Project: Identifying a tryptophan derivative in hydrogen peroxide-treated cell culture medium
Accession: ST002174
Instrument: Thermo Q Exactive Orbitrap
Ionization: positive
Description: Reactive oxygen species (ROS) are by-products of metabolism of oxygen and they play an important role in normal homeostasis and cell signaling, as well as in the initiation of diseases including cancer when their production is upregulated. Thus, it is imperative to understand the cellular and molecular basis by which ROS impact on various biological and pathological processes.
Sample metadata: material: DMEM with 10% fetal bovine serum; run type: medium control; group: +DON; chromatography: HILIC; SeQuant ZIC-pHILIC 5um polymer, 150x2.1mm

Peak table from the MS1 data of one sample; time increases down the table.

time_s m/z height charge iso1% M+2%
570 244.0783 6.6e4 - - -
570 260.1959 5.9e4 - - -
570 164.9810 5.7e4 - - -
570 146.1649 4.5e4 - - -
570 105.0743 4.4e4 - - -
570 406.1879 3.1e4 - - -
572 89.1079 4.8e4 - - -
572 103.0329 4.3e4 - - -
572 146.0851 3.2e4 - - -
572 197.1643 2.4e4 - - -
573 165.0878 7.6e4 - - -
575 160.1330 6.8e4 - - -
575 162.1500 4.7e4 - - -
575 144.1018 3.7e4 - - -
575 96.9578 3.1e4 - - -
575 278.9021 2.7e4 - - -
575 218.9358 2.3e4 - - -
576 137.9838 7.2e4 - - -
576 122.0065 5.3e4 - - -
576 344.0900 2.5e4 - - -
576 202.9210 2.4e4 - - -
576 203.9549 2.3e4 - - -
577 350.0868 6.6e4 - - -
577 148.0966 4.5e4 - - -
577 233.0625 4.2e4 - - -
577 574.0933 3.3e4 - - -
577 162.9288 2.7e4 - - -
577 225.0725 2.1e4 - - -
579 156.0765 1.2e5 - - -
579 328.1049 1.1e5 1 10 -
579 277.0884 5.7e4 - - -
579 120.9724 3.1e4 - - -
579 213.0726 2.5e4 - - -
581 247.0569 1.5e5 - - -
581 166.0132 9.4e4 - - -
581 212.0372 8.5e4 - - -
581 385.1277 7.8e4 1 12 -
581 212.1487 6.2e4 - - -
581 274.1862 5.7e4 - - -
581 269.0386 4.0e4 - - -
581 215.1749 2.3e4 - - -
581 168.9457 2.3e4 - - -
583 134.1175 8.8e4 - - -
583 203.1020 7.8e4 - - -
583 291.6390 2.5e4 - - -
584 175.1074 2.6e5 1 5 -
584 166.0910 1.9e5 1 5 -
584 233.9140 8.2e4 - - -
584 188.0813 3.0e4 - - -
584 145.0139 2.9e4 - - -
586 102.0553 1.7e5 - - -
586 162.9841 9.5e4 - - -
586 235.9120 6.9e4 - - -
586 220.0629 2.9e4 - - -
586 228.0141 2.8e4 - - -
586 243.9916 2.5e4 - - -
586 250.0086 2.4e4 - - -
586 244.0296 2.3e4 - - -
587 194.0484 1.7e5 - - -
587 210.0166 1.6e5 - - -
587 204.0085 1.6e5 - - -
587 230.0416 1.4e5 1 8 -
587 74.0243 1.2e5 - - -
587 234.9969 1.0e5 - - -
587 167.0526 8.7e4 - - -
587 75.0269 8.6e4 - - -
587 256.9787 8.4e4 - - -
587 219.0258 8.1e4 - - -
587 85.0290 6.5e4 - - -
587 198.0967 6.4e4 - - -
587 171.0697 5.3e4 - - -
587 171.0634 5.0e4 - - -
587 164.9947 4.9e4 - - -
587 174.0625 3.9e4 - - -
587 145.0493 3.8e4 - - -
587 377.1397 3.8e4 - - -
587 245.0257 3.6e4 - - -
587 154.0432 3.6e4 - - -
587 202.9993 3.5e4 - - -
587 167.0500 3.0e4 - - -
587 229.0485 2.8e4 - - -
587 144.9503 2.8e4 - - -
587 121.9580 2.7e4 - - -
587 140.0210 2.5e4 - - -
587 353.0799 2.4e4 - - -
587 224.0698 2.4e4 - - -
589 166.0144 2.1e5 - - -
589 275.1338 2.5e4 - - -
589 127.0390 2.2e4 - - -
590 143.0451 5.6e4 - - -
590 130.0862 2.5e4 - - -
593 144.9275 3.6e4 - - -
594 261.1199 2.1e4 - - -
596 141.0508 1.2e5 1 9 11
596 107.0747 9.4e4 - - -
596 264.1069 7.5e4 - - -
596 160.1078 6.9e4 - - -
596 299.1090 3.1e4 - - -
597 109.0814 1.7e5 - - -
597 180.0863 1.0e5 - - -
597 362.1385 3.4e4 - - -
597 229.1176 3.1e4 - - -
597 247.1280 2.9e4 - - -
599 116.0709 2.7e5 - - -
599 73.0767 1.1e5 - - -
599 98.0718 1.0e5 - - -
599 124.1002 9.8e4 - - -
599 139.0501 7.0e4 - - -
599 278.0960 6.8e4 - - -
599 101.0714 5.3e4 - - -
599 274.0887 4.9e4 - - -
599 156.0719 4.0e4 - - -
599 74.0855 2.2e4 - - -
599 117.0661 2.2e4 - - -
599 176.1132 2.1e4 - - -
600 256.1141 1.9e5 1 6 -
600 252.1071 1.8e5 1 10 -
600 155.1541 1.2e5 - - -
600 140.9589 2.7e4 - - -
600 101.0173 2.4e4 - - -
602 80.9484 2.1e5 - - -
602 309.1098 7.7e4 - - -
602 82.9455 5.9e4 - - -
602 326.0812 3.8e4 - - -
602 292.0347 2.6e4 - - -
602 202.0680 2.5e4 - - -
602 132.0655 2.2e4 - - -
603 233.0626 4.6e4 - - -
603 130.0499 3.6e4 - - -
603 214.9419 3.1e4 - - -
603 173.9158 2.1e4 - - -
604 127.1230 1.0e5 - - -
604 182.0326 4.0e4 - - -
604 191.9985 2.6e4 - - -
604 216.9392 2.2e4 - - -
606 90.0555 5.5e4 - - -
606 148.0602 5.4e4 - - -
606 162.0758 4.1e4 - - -
606 343.0044 3.4e4 - - -
606 354.0762 2.5e4 - - -
606 309.0409 2.5e4 - - -
606 176.0844 2.4e4 - - -
607 332.0941 1.5e5 1 9 -
607 345.0016 2.6e4 - - -
607 228.1070 2.1e4 - - -
609 212.0380 1.2e5 1 7 -
609 304.0856 1.1e5 - - -
609 129.0547 4.2e4 - - -
609 200.1124 4.0e4 - - -
609 287.0590 3.9e4 - - -
609 233.1061 3.6e4 - - -
609 111.0444 2.7e4 - - -
609 147.0649 2.6e4 - - -
609 303.0893 2.5e4 - - -
609 269.9755 2.2e4 - - -
610 274.0913 2.2e5 1 11 -
610 292.1018 1.8e5 1 10 -
610 237.1129 2.6e4 - - -
612 165.0755 3.4e4 - - -
613 252.1433 9.7e4 1 10 -
613 209.9867 4.4e4 - - -
613 116.1072 2.1e4 - - -
614 313.9822 8.8e4 - - -
614 391.9595 4.6e4 - - -
616 198.0101 2.1e5 1 5 -
616 212.1512 1.1e5 1 7 -
616 212.0397 9.5e4 - - -
617 174.9943 2.2e4 - - -
620 332.1458 6.1e4 - - -
620 184.0730 6.0e4 - - -
622 97.0288 2.0e5 - - -
622 174.0870 8.1e4 - - -
622 230.0419 7.4e4 - - -
622 344.0401 5.9e4 - - -
622 213.0154 3.5e4 - - -
623 211.1437 2.1e5 - - -
623 183.0982 1.1e5 - - -
623 417.5540 4.8e4 - - -
623 420.5488 4.6e4 - - -
623 553.5557 2.7e4 - - -
623 397.0435 2.6e4 - - -
623 123.1169 2.5e4 - - -
625 448.0495 2.5e5 1 9 -
625 393.0492 2.3e5 - - -
625 391.0522 2.3e5 - - -
625 283.0490 1.9e5 - - -
625 499.0554 1.9e5 - - -
625 497.0588 1.5e5 - - -
625 501.0524 1.4e5 - - -
625 339.0476 1.3e5 - - -
625 88.0641 1.2e5 - - -
625 312.5461 9.9e4 - - -
625 311.5474 9.4e4 - - -
625 872.0742 9.0e4 - - -
625 337.0504 8.8e4 - - -
625 389.0552 8.8e4 - - -
625 605.0616 7.9e4 - - -
625 419.5511 7.6e4 - - -
625 606.0603 7.1e4 - - -
625 658.0654 6.8e4 - - -
625 718.0206 6.4e4 - - -
625 310.5489 6.4e4 - - -
625 503.0494 5.6e4 - - -
625 821.0690 5.3e4 - - -
625 364.5504 4.6e4 - - -
625 604.0635 4.4e4 - - -
625 183.0343 4.2e4 - - -
625 367.5460 4.0e4 - - -
625 466.0564 2.9e4 - - -
625 234.0399 2.7e4 - - -
625 194.0695 2.4e4 - - -
625 421.5476 2.2e4 - - -
626 285.0460 2.6e5 - - -
626 721.0536 2.4e5 - - -
626 555.0544 2.0e5 - - -
626 287.0430 1.9e5 - - -
626 124.9995 1.7e5 - - -
626 550.0620 1.7e5 - - -
626 442.0580 1.3e5 1 14 -
626 556.0534 1.3e5 1 33 15
626 395.0464 8.9e4 - - -
626 341.0444 7.7e4 - - -
626 71.0376 7.6e4 - - -
626 495.0613 5.1e4 - - -
626 660.0622 5.0e4 - - -
626 232.0432 5.0e4 - - -
626 819.0714 5.0e4 - - -
626 94.0455 4.6e4 - - -
626 90.0611 4.4e4 - - -
626 392.0507 3.9e4 - - -
626 713.5648 3.9e4 1 59 -
626 823.0643 3.6e4 - - -
626 380.0469 3.6e4 - - -
626 73.0347 3.5e4 - - -
626 394.0475 3.3e4 - - -
626 138.0549 3.0e4 - - -
626 603.0644 3.0e4 - - -
626 714.0271 2.8e4 - - -
626 664.0562 2.7e4 - - -
626 172.1440 2.2e4 - - -
628 302.0699 2.4e5 - - -
628 284.0792 2.2e5 - - -
628 873.0730 1.2e5 1 70 70
628 288.0859 1.1e5 - - -
628 447.0504 6.9e4 - - -
628 871.0755 6.0e4 - - -
628 105.0905 5.1e4 - - -
628 870.0772 3.0e4 - - -
629 316.0553 1.5e5 - - -
629 243.0425 1.4e5 - - -
629 607.0592 8.9e4 - - -
629 174.1275 8.4e4 - - -
629 146.1173 8.1e4 - - -
629 723.0509 7.2e4 - - -
629 716.0239 7.2e4 - - -
629 85.0289 6.2e4 - - -
629 720.0175 5.2e4 - - -
629 206.0479 4.0e4 - - -
631 98.9845 2.7e5 - - -
631 439.0637 1.5e5 - - -
631 310.1253 1.4e5 - - -
633 258.1706 1.6e5 - - -
633 327.1398 1.5e5 - - -
633 156.9838 1.3e5 - - -
633 550.1321 1.3e5 - - -
633 318.1285 1.1e5 - - -
633 344.0722 9.7e4 - - -
633 518.0373 9.4e4 - - -
633 573.1582 9.3e4 - - -
633 194.1284 9.0e4 - - -
633 71.0733 6.4e4 - - -
634 523.1978 2.6e5 - - -
634 256.9642 2.5e5 - - -
634 180.0863 2.1e5 - - -
634 256.9726 1.9e5 - - -
634 259.2624 1.8e5 - - -
634 224.2116 1.5e5 - - -
634 628.3157 1.3e5 - - -
634 279.2513 1.2e5 - - -
634 186.9356 9.9e4 - - -
634 133.8426 9.8e4 - - -
634 115.4040 8.8e4 - - -
634 157.0781 8.3e4 - - -
634 69.8126 7.7e4 - - -
634 102.0916 6.9e4 - - -
634 160.0968 5.1e4 - - -
636 257.6081 2.4e5 - - -
636 665.7443 2.2e5 - - -
636 240.0993 2.1e5 - - -
636 258.6105 2.0e5 - - -
636 304.5860 2.0e5 - - -
636 555.1757 1.8e5 - - -
636 259.2523 1.6e5 - - -
636 256.9749 1.6e5 - - -
636 166.0260 1.6e5 - - -
636 170.0573 1.4e5 - - -
636 97.0764 1.4e5 - - -
636 140.0105 1.4e5 - - -
636 427.6233 1.4e5 - - -
636 461.6187 1.3e5 - - -
636 553.1684 1.3e5 - - -
636 321.1050 1.3e5 - - -
636 426.6243 1.2e5 - - -
636 353.4267 1.0e5 - - -
636 904.7718 9.9e4 - - -
636 226.1939 8.3e4 - - -
636 100.5295 8.0e4 - - -
636 904.7856 7.9e4 - - -
636 123.0845 7.3e4 - - -
636 186.9377 7.2e4 - - -
636 100.5308 6.0e4 - - -
636 115.4052 5.7e4 - - -
638 563.1647 2.8e5 - - -
638 132.0657 2.8e5 - - -
638 469.1972 2.6e5 - - -
638 120.0899 2.3e5 - - -
638 258.4112 2.2e5 - - -
638 385.1527 2.1e5 - - -
638 347.6023 2.0e5 - - -
638 258.0579 1.9e5 - - -
638 384.0640 1.3e5 - - -
638 166.0619 1.2e5 - - -
638 104.1264 1.1e5 - - -
638 628.3249 8.7e4 - - -
638 461.6256 8.6e4 - - -
638 78.2674 7.8e4 - - -
638 88.3568 7.4e4 - - -
638 88.3560 6.5e4 - - -
640 182.1900 2.5e5 - - -
640 132.1589 2.2e5 - - -
640 258.1614 2.1e5 - - -
640 270.0929 1.9e5 - - -
640 131.9936 1.9e5 - - -
640 280.1758 1.7e5 - - -
640 124.0726 1.6e5 - - -
640 468.1658 1.6e5 - - -
640 84.0449 1.4e5 - - -
640 339.6140 1.3e5 - - -
640 258.1669 1.3e5 - - -
640 310.2577 9.8e4 - - -
640 414.0638 9.4e4 - - -
640 399.1364 8.9e4 - - -
640 119.9937 8.8e4 - - -
640 125.1012 8.4e4 - - -
640 133.8413 6.3e4 - - -
640 67.1905 5.9e4 - - -
641 491.1784 2.1e5 - - -
641 208.0606 1.4e5 - - -
641 161.0917 1.0e5 - - -
643 100.5641 2.6e5 - - -
643 280.0059 1.4e5 - - -
643 125.0505 7.2e4 - - -
643 123.0553 6.6e4 - - -
643 165.0677 4.7e4 - - -
643 78.2676 4.3e4 - - -
645 164.0290 1.1e5 - - -
645 343.1632 3.6e4 - - -
646 212.0381 8.7e4 - - -
646 164.9811 5.2e4 - - -
648 156.1112 2.8e5 1 9 -
648 156.0400 2.0e5 - - -
648 90.0706 9.9e4 - - -
648 294.1536 9.5e4 - - -
648 90.0395 7.5e4 - - -
648 136.0616 5.9e4 - - -
648 89.1078 5.0e4 - - -
648 112.0508 4.2e4 - - -
648 127.0727 3.9e4 - - -
648 128.0706 3.8e4 - - -
648 76.0399 2.1e4 - - -
649 130.0629 2.0e5 - - -
649 378.1148 1.1e5 - - -
649 212.1499 9.9e4 - - -
649 88.0761 9.4e4 - - -
649 158.0807 9.3e4 - - -
649 125.0821 8.2e4 - - -
649 118.1023 6.8e4 - - -
649 111.0555 6.8e4 - - -
649 120.0422 5.2e4 - - -
649 145.9851 4.4e4 - - -
649 80.9484 4.2e4 - - -
649 217.1287 4.1e4 - - -
649 135.0795 4.0e4 - - -
649 166.9799 3.1e4 - - -
649 122.0965 2.9e4 - - -
649 186.1232 2.4e4 - - -
649 244.1897 2.2e4 - - -
651 91.0525 1.8e5 - - -
651 89.0684 1.4e5 - - -
651 93.0592 1.4e5 - - -
651 112.0871 8.2e4 - - -
651 134.0546 7.8e4 - - -
651 167.0335 7.2e4 - - -
651 131.0816 6.2e4 - - -
651 128.9535 6.0e4 - - -
651 110.0924 5.1e4 - - -
651 179.0614 4.5e4 - - -
651 209.0514 4.3e4 - - -
651 225.0338 3.9e4 - - -
651 241.0950 3.6e4 - - -
